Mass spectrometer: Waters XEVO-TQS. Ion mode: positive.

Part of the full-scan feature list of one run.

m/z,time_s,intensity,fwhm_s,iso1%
256.117,409,8.1e7,22,-
256.053,409,7.8e7,24,-
255.541,409,7.6e7,20,-
256.182,409,7.5e7,24,-
255.477,409,6.3e7,20,-
256.246,409,6.0e7,22,-
167.365,409,5.9e7,29,-
97.947,409,5.6e7,31,-
97.819,409,5.4e7,29,-
97.755,409,5.3e7,29,-
255.413,409,5.0e7,14,-
97.627,409,5.0e7,31,-
256.310,409,4.6e7,12,-
214.688,409,4.2e7,12,-
214.816,409,4.0e7,12,-
138.997,409,3.7e7,12,-
214.752,409,3.7e7,12,-
138.869,409,3.5e7,12,-
215.072,409,3.5e7,12,-
139.189,409,3.4e7,12,-
138.740,409,3.0e7,12,-
138.676,409,3.0e7,12,-
139.317,409,2.4e7,12,-
138.484,409,2.1e7,12,-
81.424,409,1.8e7,8,-
344.928,409,1.7e7,8,-
282.563,409,1.7e7,8,-
344.864,409,1.7e7,8,-
326.807,409,1.7e7,10,-
84.754,409,1.6e7,10,-
100.060,409,1.5e7,31,-
84.626,409,1.5e7,10,-
81.168,409,1.4e7,8,-
358.310,409,1.4e7,16,-
84.498,409,1.4e7,8,-
345.120,409,1.3e7,8,-
253.556,409,1.1e7,10,-
167.301,411,9.2e7,33,-
125.420,411,6.6e7,29,-
98.011,411,5.8e7,29,-
126.381,411,4.8e7,12,-
167.429,411,3.7e7,12,-
138.933,411,3.2e7,14,-
139.061,411,3.0e7,12,-
363.368,411,2.7e7,20,-
138.548,411,2.5e7,12,-
327.064,411,1.9e7,10,-
327.000,411,1.9e7,10,-
326.871,411,1.8e7,12,-
327.192,411,1.8e7,10,-
100.188,411,1.7e7,33,-
85.139,411,1.5e7,8,-
326.679,411,1.5e7,10,-
344.607,411,1.2e7,8,-
251.763,413,3.4e7,10,-
251.891,413,3.3e7,12,-
252.019,413,2.9e7,12,-
251.699,413,2.9e7,12,-
251.827,413,2.9e7,12,-
251.955,413,2.9e7,12,-
251.635,413,2.8e7,12,-
251.571,413,2.8e7,12,-
252.212,413,2.5e7,12,-
98.331,413,2.4e7,12,-
327.128,413,2.3e7,12,-
252.147,413,2.3e7,12,-
251.507,413,2.1e7,12,-
326.936,413,1.7e7,12,-
850.187,419,1.0e8,6,-
850.315,419,1.0e8,6,-
850.251,419,1.0e8,6,-
849.995,419,8.9e7,8,-
145.465,427,4.7e7,8,-
656.466,427,3.1e7,8,-
145.913,427,2.8e7,8,-
145.785,427,2.6e7,8,-
253.428,433,5.3e7,12,-
458.574,435,1.0e8,8,-
570.678,435,9.5e7,10,-
254.325,435,6.8e7,20,-
252.404,435,5.2e7,20,-
658.387,435,4.6e7,12,-
658.323,435,4.6e7,12,-
658.579,435,4.4e7,12,-
658.515,435,4.3e7,14,-
658.451,435,4.3e7,12,-
658.259,435,4.1e7,12,-
363.432,435,4.0e7,16,-
702.432,435,3.8e7,8,-
702.304,435,3.8e7,10,-
658.195,435,3.8e7,12,-
702.368,435,3.8e7,10,-
363.496,435,3.6e7,14,-
570.614,437,1.0e8,10,-
614.341,437,6.7e7,10,-
614.405,437,6.5e7,10,-
614.469,437,6.4e7,12,-
614.533,437,5.9e7,8,-
614.277,437,5.9e7,12,-
614.213,437,5.9e7,8,-
614.597,437,5.9e7,10,-
614.661,437,5.6e7,8,-
424.129,437,5.6e7,71,-
614.149,437,5.5e7,8,-
423.489,437,5.5e7,67,-
422.208,437,5.2e7,20,-
423.425,437,5.0e7,20,-
424.257,437,4.0e7,22,-
422.272,437,3.9e7,14,-
423.361,437,3.7e7,14,-
424.321,437,3.4e7,16,-
658.771,437,3.3e7,12,-
699.935,437,3.2e7,14,-
699.999,437,3.1e7,14,-
699.871,437,3.1e7,12,-
700.063,437,3.0e7,10,-
526.439,439,8.2e7,10,-
526.183,439,8.0e7,10,-
526.119,439,7.9e7,8,-
526.247,439,7.6e7,12,-
526.311,439,7.5e7,8,-
526.567,439,7.4e7,8,-
526.375,439,7.3e7,10,-
526.503,439,7.3e7,12,-
421.632,439,7.2e7,33,-
421.888,439,7.1e7,35,-
423.937,439,7.0e7,73,-
421.696,439,7.0e7,41,-
423.873,439,6.9e7,73,-
526.055,439,6.9e7,8,-
421.760,439,6.8e7,41,-
424.001,439,6.7e7,71,-
423.809,439,6.7e7,71,-
424.065,439,6.6e7,69,-
423.681,439,6.6e7,35,-
526.631,439,6.6e7,8,-
423.745,439,6.5e7,33,-
421.824,439,6.3e7,69,-
421.568,439,6.3e7,63,-
421.952,439,6.1e7,65,-
423.617,439,6.0e7,37,-
422.016,439,6.0e7,37,-
422.080,439,5.9e7,35,-
423.553,439,5.6e7,67,-
422.144,439,5.2e7,65,-
424.193,439,5.2e7,67,-
421.440,441,6.2e7,27,-
482.327,441,6.1e7,10,-
482.391,441,5.8e7,8,-
482.455,441,5.6e7,8,-
482.199,441,5.5e7,8,-
482.519,441,5.5e7,10,-
482.135,441,5.4e7,8,-
482.647,441,5.0e7,8,-
761.009,441,3.8e7,8,-
421.504,444,6.7e7,27,-
421.376,444,5.5e7,12,-
761.329,444,3.9e7,16,-
672.663,446,6.8e7,18,-
716.708,446,6.6e7,20,-
672.727,446,6.2e7,18,-
716.772,446,5.6e7,24,-
672.791,446,4.8e7,10,-
716.836,446,4.7e7,10,-
717.156,446,4.4e7,8,-
717.349,446,4.3e7,8,-
672.855,446,4.2e7,10,-
673.431,446,4.2e7,10,-
717.220,446,4.1e7,8,-
671.959,446,4.1e7,82,-
716.900,446,3.9e7,8,-
673.047,446,3.9e7,10,-
673.175,446,3.8e7,10,-
717.093,446,3.8e7,10,-
717.028,446,3.6e7,8,-
716.964,446,3.4e7,8,-
628.169,448,1.0e8,16,-
628.553,448,9.4e7,16,-
628.297,448,9.3e7,16,-
628.617,448,8.2e7,16,-
628.681,448,7.6e7,16,-
628.745,448,6.2e7,14,-
627.977,448,6.1e7,22,-
628.809,448,5.2e7,12,-
628.873,448,4.4e7,12,-
673.239,448,3.9e7,10,-
673.303,448,3.4e7,10,-
584.507,450,1.1e8,16,-
584.251,450,1.0e8,16,-
584.187,450,9.9e7,14,-
584.123,450,9.5e7,14,-
584.635,450,9.4e7,14,-
584.699,450,8.9e7,12,-
584.059,450,8.6e7,16,-
583.995,450,7.7e7,12,-
584.763,450,6.9e7,10,-
583.931,450,5.5e7,10,-
584.827,450,5.5e7,8,-
585.083,450,4.2e7,10,-
584.955,450,4.2e7,8,-
